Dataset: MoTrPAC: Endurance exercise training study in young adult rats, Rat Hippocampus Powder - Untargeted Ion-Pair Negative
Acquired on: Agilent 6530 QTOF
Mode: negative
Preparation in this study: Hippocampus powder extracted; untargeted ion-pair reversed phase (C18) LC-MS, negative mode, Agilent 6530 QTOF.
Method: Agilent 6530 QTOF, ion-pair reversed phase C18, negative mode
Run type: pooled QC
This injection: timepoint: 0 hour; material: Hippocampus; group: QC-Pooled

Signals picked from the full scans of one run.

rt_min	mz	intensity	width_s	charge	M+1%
1.45	1181.223	1.4e3	6	-	-
1.47	909.135	5.1e3	14	1	26
1.47	627.098	4.1e3	16	-	-
1.47	1191.172	4.1e3	15	-	-
1.47	486.080	2.4e3	13	-	-
1.47	1108.171	2.2e3	10	-	-
1.47	806.069	2.0e3	16	-	-
1.47	121.089	1.4e3	7	-	-
1.48	1066.124	3.1e3	14	1	37
1.48	643.069	2.9e3	14	-	-
1.48	931.118	2.8e3	13	1	28
1.48	318.987	2.3e3	17	-	-
1.48	1134.250	1.6e3	9	-	-
1.48	802.057	1.3e3	15	-	-
1.48	982.992	1.3e3	22	-	-
1.50	1092.201	3.4e3	12	-	-
1.50	1072.137	2.5e3	14	-	-
1.50	1114.183	1.7e3	11	-	-
1.50	826.136	1.4e3	11	-	-
1.50	1106.076	1.3e3	16	-	-
1.52	768.116	5.2e3	14	1	25
1.52	784.088	3.5e3	14	-	-
1.52	947.089	3.0e3	16	1	26
1.52	790.098	1.8e3	17	-	-
1.53	1088.107	2.8e3	15	-	-
1.53	1130.155	1.8e3	10	-	-
1.53	1110.087	1.3e3	15	-	-
1.55	1024.077	2.6e3	16	-	-
1.55	951.184	2.6e3	12	-	-
1.57	1192.172	1.4e3	13	-	-
1.57	921.011	1.4e3	15	-	-
1.57	785.092	1.3e3	10	-	-
1.57	1042.048	1.3e3	9	-	-
1.58	925.106	3.4e3	14	-	-
1.58	779.994	1.3e3	18	-	-
1.60	867.089	4.6e3	16	-	-
1.60	601.022	3.4e3	17	-	-
1.60	742.040	3.1e3	17	1	25
1.60	883.059	3.0e3	16	1	28
1.60	623.005	3.0e3	16	-	-
1.60	1127.142	2.9e3	15	1	38
1.60	1046.058	2.6e3	15	1	31
1.60	846.107	2.1e3	9	-	-
1.60	901.025	1.4e3	16	-	-
1.62	986.125	4.8e3	16	-	-
1.62	1149.127	4.4e3	11	1	33
1.62	1008.107	4.1e3	15	1	23
1.62	460.004	3.7e3	18	-	-
1.62	607.033	2.7e3	16	-	-
1.62	1165.096	2.4e3	15	-	-
1.63	726.070	4.0e3	16	-	-
1.63	905.040	3.4e3	14	-	-
1.63	764.023	3.0e3	11	1	24
1.63	1187.078	2.9e3	14	1	41
1.63	1171.107	2.4e3	11	1	29
1.63	889.071	2.4e3	15	-	-
1.63	1030.088	2.0e3	10	1	34
1.63	466.015	1.9e3	18	-	-
1.63	1064.029	1.4e3	11	1	61
1.63	1128.060	1.3e3	12	-	-
1.65	585.050	3.7e3	19	-	-
1.65	239.937	2.8e3	16	-	-
1.65	748.052	2.8e3	17	1	27
1.65	927.023	1.9e3	9	1	37
1.65	1068.043	1.7e3	16	-	-
1.65	781.990	1.4e3	13	-	-
1.65	1052.074	1.4e3	14	-	-
1.65	1084.011	1.4e3	13	-	-
1.65	1193.090	1.4e3	15	-	-
1.65	1090.023	1.3e3	12	-	-
1.65	477.970	1.3e3	6	-	-
1.65	542.001	1.2e3	10	-	-
1.67	383.098	3.8e3	7	-	-
1.67	786.004	1.8e3	11	-	-
1.67	770.032	1.5e3	8	-	-
1.67	942.993	1.4e3	19	-	-
1.68	400.984	1.8e3	5	-	-
1.68	644.986	1.4e3	10	-	-
1.68	801.977	1.3e3	8	-	-
1.70	481.987	1.9e3	21	-	-
1.70	59.015	1.8e3	15	-	-
1.72	243.063	2.5e3	7	-	-
1.72	145.062	1.4e3	9	-	-
1.75	111.020	4.5e3	6	-	-
1.78	306.034	1.5e3	11	-	-
1.78	982.994	1.4e3	24	-	-
1.78	194.906	1.3e3	5	-	-
1.80	148.044	3.3e3	9	-	-
1.80	477.066	1.7e3	8	-	-
1.80	495.039	1.4e3	6	-	-
1.82	319.076	3.5e3	6	-	-
1.82	124.008	3.2e3	16	-	-
1.82	230.047	2.8e3	7	-	-
1.82	388.036	1.8e3	11	-	-
1.82	375.135	1.7e3	8	-	-
1.83	663.975	1.4e3	5	1	55
1.85	217.003	2.6e3	19	-	-
1.85	488.011	1.4e3	8	-	-
1.87	470.040	1.7e3	10	-	-
1.87	574.948	1.3e3	4	-	-
1.88	141.018	4.1e3	6	-	-
1.88	480.986	2.4e3	11	-	-
1.88	143.992	1.5e3	7	-	-
1.90	474.969	2.0e3	16	-	-
1.90	299.006	1.7e3	10	-	-
1.90	539.000	1.4e3	9	-	-
1.92	463.013	2.3e3	20	-	-
1.92	556.973	1.8e3	22	-	-
1.98	381.012	1.5e3	16	-	-
2.00	397.007	4.0e3	12	-	-
2.00	473.018	1.7e3	9	-	-
2.00	369.039	1.5e3	8	-	-
2.00	492.962	1.3e3	10	-	-
2.02	234.957	4.2e3	12	-	-
2.02	479.007	2.1e3	11	-	-
2.02	332.976	1.9e3	9	-	-
2.02	527.053	1.4e3	6	-	-
2.03	451.040	2.5e3	11	1	44
2.03	408.989	2.2e3	8	-	-
2.03	375.054	2.1e3	9	-	-
2.03	375.021	1.6e3	13	-	-
2.03	315.002	1.6e3	11	-	-
2.03	496.976	1.5e3	9	-	-
2.05	293.052	6.0e3	11	1	15
2.05	609.061	2.2e3	9	-	-
2.05	490.990	2.0e3	10	-	-
2.05	250.972	1.9e3	11	-	-
2.05	512.977	1.3e3	4	-	-
2.07	533.046	2.5e3	9	-	-
2.07	414.978	1.9e3	12	-	-
2.07	321.020	1.8e3	10	-	-
2.07	561.008	1.3e3	9	-	-
2.08	220.009	2.2e3	13	-	-
2.15	409.129	1.8e3	7	-	-
2.17	189.097	3.2e3	9	-	-
2.17	541.139	1.3e3	7	-	-
2.18	383.126	3.0e3	8	1	33
2.18	339.164	3.0e3	10	-	-
2.18	492.242	2.7e3	9	-	-
2.18	392.152	2.2e3	6	-	-
2.18	574.246	1.6e3	8	-	-
2.18	595.212	1.5e3	5	-	-
2.18	405.104	1.5e3	6	-	-
2.18	421.166	1.5e3	10	-	-
2.18	491.133	1.4e3	10	-	-
2.18	783.220	1.4e3	5	-	-
2.18	480.201	1.3e3	11	-	-
2.18	573.139	1.3e3	6	-	-
2.20	530.185	1.8e3	8	-	-
2.20	689.282	1.8e3	6	-	-
2.20	639.299	1.5e3	7	-	-
2.20	545.232	1.5e3	6	-	-
2.20	580.163	1.4e3	7	-	-
2.20	414.139	1.3e3	7	-	-
2.22	333.143	2.4e3	9	-	-
2.22	568.225	2.2e3	10	-	-
2.22	536.207	2.1e3	8	-	-
2.22	539.212	1.6e3	6	-	-
2.22	152.029	1.6e3	11	-	-
2.22	463.203	1.5e3	9	-	-
2.22	792.245	1.4e3	7	-	-
2.22	504.195	1.4e3	8	-	-
2.22	459.119	1.3e3	11	-	-
2.23	486.223	3.2e3	8	-	-
2.23	415.148	2.8e3	9	-	-
2.23	325.042	1.9e3	8	-	-
2.23	250.952	1.9e3	10	-	-
2.23	497.152	1.8e3	10	-	-
2.23	645.319	1.6e3	6	-	-
2.23	618.216	1.4e3	8	-	-
2.23	534.089	1.2e3	15	-	-
2.23	607.166	1.2e3	6	-	-
2.27	612.194	1.6e3	9	-	-
2.27	476.075	1.4e3	10	-	-
2.28	623.133	1.5e3	22	-	-
2.30	424.136	3.2e3	7	-	-
2.30	218.111	1.6e3	24	-	-
2.32	452.086	1.8e3	12	-	-
2.32	458.103	1.4e3	14	-	-
2.32	518.100	1.4e3	4	-	-
2.33	624.242	1.8e3	17	-	-
2.33	395.094	1.7e3	4	-	-
2.33	700.227	1.6e3	14	-	-
2.33	552.059	1.5e3	13	-	-
2.33	212.091	1.5e3	28	-	-
2.33	294.097	1.3e3	16	-	-
2.35	753.329	2.0e3	8	-	-
2.35	625.203	1.9e3	12	-	-
2.35	605.164	1.5e3	10	1	51
2.35	612.304	1.4e3	6	-	-
2.35	535.198	1.4e3	22	-	-
2.35	629.155	1.3e3	14	-	-
2.37	536.219	3.1e3	9	-	-
2.37	606.272	2.3e3	11	-	-
2.37	618.224	2.1e3	10	-	-
2.37	541.130	2.1e3	18	-	-
2.37	547.150	1.9e3	21	-	-
2.37	689.297	1.9e3	7	-	-
2.37	530.285	1.8e3	11	-	-
2.37	683.362	1.8e3	9	-	-
2.37	651.192	1.5e3	11	-	-
2.37	842.370	1.5e3	4	-	-
2.37	600.149	1.4e3	7	-	-
2.37	575.205	1.4e3	9	-	-
2.37	582.177	1.3e3	8	-	-
2.37	540.237	1.3e3	13	-	-
2.37	696.275	1.3e3	10	-	-
2.37	446.170	1.3e3	12	-	-
2.37	682.254	1.2e3	18	-	-
2.37	459.126	1.2e3	7	-	-
2.38	564.184	5.7e3	8	1	52
2.38	595.339	5.1e3	8	1	24
2.38	518.246	4.7e3	9	-	-
2.38	601.359	4.6e3	8	-	-
2.38	448.281	4.5e3	9	-	-
2.38	136.108	3.6e3	9	-	-
2.38	460.236	3.3e3	7	-	-
2.38	371.189	3.0e3	11	-	-
2.38	607.291	2.9e3	6	-	-
2.38	430.078	2.8e3	11	-	-
2.38	677.343	2.6e3	11	-	-
2.38	754.436	2.4e3	7	-	-
2.38	600.251	2.3e3	13	-	-
2.38	132.924	2.2e3	15	-	-
2.38	594.231	2.1e3	10	-	-
2.38	617.330	2.1e3	4	1	49
2.38	561.254	2.0e3	10	-	-
2.38	458.238	2.0e3	8	-	-
2.38	714.246	1.9e3	8	-	-
2.38	571.203	1.9e3	10	-	-
2.38	742.396	1.8e3	7	-	-
2.38	465.146	1.8e3	21	-	-
2.38	879.365	1.7e3	7	-	-
2.38	611.307	1.7e3	6	-	-
2.38	873.344	1.7e3	7	-	-
2.38	490.097	1.7e3	10	-	-
2.38	766.389	1.6e3	5	-	-
2.38	447.278	1.6e3	9	-	-
2.38	512.227	1.6e3	9	-	-
2.38	200.057	1.5e3	11	-	-
2.38	594.132	1.5e3	9	-	-
2.38	760.370	1.4e3	5	-	-
2.38	771.300	1.4e3	8	-	-
2.38	600.356	1.4e3	7	-	-
2.38	622.240	1.4e3	10	1	61
2.38	777.317	1.4e3	7	-	-
2.38	830.419	1.4e3	7	-	-
2.38	1026.422	1.3e3	5	-	-
2.38	456.215	1.3e3	4	-	-
2.38	538.220	1.3e3	8	-	-
2.38	772.411	1.3e3	5	-	-
2.38	609.291	1.2e3	4	-	-
2.40	555.236	6.1e3	10	-	-
2.40	283.164	5.4e3	10	-	-
2.40	589.320	4.5e3	7	1	28
2.40	379.174	4.3e3	8	-	-
2.40	549.217	4.3e3	11	1	35
2.40	561.170	4.2e3	10	1	36
2.40	524.266	4.0e3	11	-	-
2.40	558.164	3.7e3	8	-	-
2.40	613.313	3.3e3	7	-	-
2.40	430.224	3.1e3	10	-	-
2.40	117.929	3.0e3	16	-	-
2.40	454.215	2.7e3	7	-	-
2.40	748.417	2.5e3	7	-	-
2.40	359.150	2.4e3	10	-	-
2.40	100.934	2.4e3	11	-	-
2.40	542.240	2.3e3	10	-	-
2.40	695.315	1.8e3	7	-	-
2.40	861.383	1.7e3	7	-	-
2.40	867.408	1.7e3	6	-	-
2.40	401.155	1.7e3	10	-	-
2.40	594.336	1.5e3	7	-	-
2.40	601.267	1.5e3	4	-	-
2.40	607.378	1.5e3	5	-	-
2.40	723.275	1.4e3	7	-	-
2.40	671.177	1.4e3	8	-	-
2.40	759.348	1.4e3	7	-	-
2.40	848.393	1.3e3	6	-	-
2.40	124.008	1.3e3	25	-	-
2.40	687.291	1.3e3	5	-	-
2.40	732.306	1.2e3	6	-	-
2.42	567.192	5.7e3	9	1	31
2.42	365.170	4.8e3	11	-	-
2.42	130.945	4.2e3	24	-	-
2.42	110.025	3.7e3	6	-	-
2.42	720.267	3.6e3	8	1	39
2.42	726.287	3.3e3	10	1	35
2.42	295.204	3.2e3	10	-	-
2.42	573.212	3.0e3	10	-	-
2.42	487.089	3.0e3	10	-	-
2.42	540.043	2.9e3	8	-	-
2.42	130.088	2.9e3	10	-	-
2.42	671.324	2.6e3	9	-	-
2.42	441.259	2.5e3	6	-	-
2.42	717.259	2.3e3	7	1	68
2.42	523.157	2.3e3	23	-	-
2.42	441.154	2.2e3	13	-	-
2.42	714.331	2.1e3	9	-	-
2.42	724.279	1.9e3	6	-	-
2.42	643.172	1.9e3	12	-	-
2.42	689.140	1.6e3	6	-	-
2.42	114.934	1.5e3	19	-	-
2.42	530.198	1.5e3	7	-	-
2.42	583.300	1.4e3	6	-	-
2.42	612.204	1.3e3	14	-	-
2.42	534.218	1.3e3	6	-	-
2.42	448.195	1.2e3	5	-	-
2.43	708.313	4.0e3	9	-	-
2.43	702.294	3.2e3	9	1	41
2.43	570.201	3.1e3	8	-	-
2.43	649.194	2.9e3	10	-	-
2.43	436.097	2.4e3	12	-	-
2.43	529.177	2.2e3	22	-	-
2.43	453.195	2.1e3	12	-	-
2.43	383.143	2.1e3	7	-	-
2.43	111.021	1.9e3	13	-	-
2.43	802.272	1.6e3	10	-	-
2.43	325.986	1.5e3	13	-	-
2.43	668.206	1.5e3	6	-	-
2.43	438.091	1.5e3	12	-	-
2.43	494.109	1.4e3	17	-	-
2.43	855.372	1.4e3	9	-	-
2.43	496.117	1.4e3	9	-	-
2.43	707.110	1.3e3	10	-	-
2.45	447.173	4.6e3	12	-	-
2.45	631.220	3.2e3	12	-	-
2.45	99.926	2.7e3	17	-	-
2.45	493.111	2.4e3	12	-	-
2.45	484.161	2.4e3	13	-	-
2.45	637.238	2.1e3	13	-	-
2.45	662.189	1.8e3	11	-	-
2.45	647.186	1.7e3	13	-	-
2.45	523.058	1.7e3	10	-	-
2.45	653.197	1.6e3	8	-	-
2.45	665.157	1.4e3	11	-	-
2.45	370.080	1.3e3	27	-	-
2.45	694.209	1.3e3	19	-	-
2.45	833.238	1.3e3	9	-	-
2.47	982.995	5.2e3	5	-	-
2.47	360.999	4.3e3	9	-	-
2.47	134.047	3.5e3	13	-	-
2.47	478.144	3.5e3	14	-	-
2.47	540.051	2.7e3	5	-	-
2.47	554.128	2.4e3	13	-	-
2.47	518.100	1.6e3	6	-	-
2.47	536.056	1.5e3	13	-	-
2.47	512.081	1.5e3	15	-	-
2.47	458.102	1.5e3	15	-	-
2.47	288.077	1.5e3	14	-	-
2.47	394.073	1.4e3	6	-	-
2.47	378.118	1.3e3	9	-	-
2.48	325.066	3.9e3	13	-	-
2.48	472.125	2.6e3	9	-	-
2.48	560.148	2.5e3	7	-	-
2.48	543.051	1.8e3	14	-	-
2.48	634.064	1.7e3	7	-	-
2.48	594.084	1.5e3	6	-	-
2.48	572.102	1.4e3	14	-	-
2.48	529.077	1.4e3	16	-	-
2.48	500.127	1.3e3	15	-	-
2.48	575.109	1.3e3	4	-	-
2.50	509.113	3.0e3	8	-	-
2.50	416.017	2.2e3	14	-	-
2.50	534.080	2.0e3	11	-	-
2.50	576.107	1.8e3	7	-	-
2.50	552.059	1.6e3	15	-	-
2.50	582.130	1.6e3	12	-	-
2.50	118.928	1.4e3	15	-	-
2.50	578.121	1.3e3	13	-	-
2.52	359.003	5.2e3	13	1	21
2.52	423.034	2.6e3	9	-	-
2.52	441.006	2.5e3	7	1	39
2.52	407.067	2.2e3	5	-	-
2.52	470.056	2.0e3	27	-	-
2.52	376.099	1.8e3	25	-	-
2.52	523.007	1.7e3	7	-	-
2.52	382.980	1.5e3	10	-	-
2.52	483.055	1.4e3	9	-	-
2.52	546.042	1.4e3	7	-	-
2.52	585.099	1.3e3	6	-	-
2.53	401.052	3.0e3	8	-	-
2.53	505.036	2.5e3	7	-	-
2.53	516.990	1.5e3	8	-	-
2.55	299.006	1.9e3	15	-	-
2.55	143.991	1.3e3	6	-	-
2.58	556.970	2.5e3	11	-	-
2.58	638.972	2.0e3	17	-	-
2.60	463.011	2.6e3	22	-	-
2.60	620.998	1.9e3	11	-	-
2.60	580.983	1.5e3	21	-	-
2.60	572.941	1.2e3	12	-	-
2.62	158.939	4.7e3	30	-	-
2.62	516.955	2.0e3	21	-	-
2.62	381.009	2.0e3	16	-	-
2.62	398.982	1.8e3	20	-	-
2.62	505.000	1.4e3	44	-	-
2.62	482.982	1.3e3	6	-	-
2.63	217.003	3.1e3	23	-	-
2.63	234.976	2.5e3	8	-	-
